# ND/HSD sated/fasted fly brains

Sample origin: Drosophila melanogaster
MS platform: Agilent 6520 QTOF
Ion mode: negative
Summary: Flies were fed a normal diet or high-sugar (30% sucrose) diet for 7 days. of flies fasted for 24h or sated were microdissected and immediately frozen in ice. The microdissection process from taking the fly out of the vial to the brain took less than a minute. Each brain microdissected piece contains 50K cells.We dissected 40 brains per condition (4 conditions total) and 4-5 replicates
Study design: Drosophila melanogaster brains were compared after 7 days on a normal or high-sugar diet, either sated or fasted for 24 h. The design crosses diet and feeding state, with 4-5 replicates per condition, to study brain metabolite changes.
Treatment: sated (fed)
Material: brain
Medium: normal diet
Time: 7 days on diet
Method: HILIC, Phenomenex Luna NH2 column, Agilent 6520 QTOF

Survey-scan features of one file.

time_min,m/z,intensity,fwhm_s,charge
30.59,257.922,1.3e3,12,-
30.59,249.021,1.0e3,11,-
30.59,415.873,9.0e2,44,-
30.66,536.802,1.2e3,14,1
30.69,1015.983,1.1e3,110,-
30.74,458.827,8.9e2,9,-
30.76,177.043,8.4e2,9,-
30.78,311.905,9.1e2,49,-
30.79,247.053,1.3e3,48,-
30.83,1030.015,8.7e2,34,-
30.88,983.996,9.5e2,42,-
30.88,253.019,8.5e2,30,-
30.91,192.905,1.4e3,8,-
30.96,310.901,2.3e3,122,-
30.96,552.817,9.7e2,34,-
30.96,254.904,9.2e2,9,-
30.98,691.971,9.6e2,9,-
31.03,177.041,1.0e3,63,-
31.09,318.886,1.1e3,34,-
31.11,274.883,9.6e2,11,-
31.13,114.925,9.6e2,18,-
31.13,176.980,8.3e2,26,-
31.14,414.872,2.2e3,90,-
31.14,196.904,8.1e2,9,-
31.19,285.048,1.2e3,85,-
31.19,227.202,1.0e3,55,-
31.19,318.891,9.3e2,7,-
31.19,354.854,8.1e2,59,-
31.21,257.924,9.6e2,69,-
31.21,458.830,8.8e2,47,-
31.21,723.476,8.3e2,16,2
31.23,192.903,1.2e3,37,-
31.26,473.843,1.4e3,10,-
31.26,254.905,9.9e2,22,-
31.28,435.083,1.8e3,14,1
31.28,417.075,1.1e3,12,-
31.29,265.148,1.1e3,46,-
31.33,358.883,8.6e2,10,-
31.39,233.924,2.0e3,88,-
31.41,723.480,8.3e2,81,-
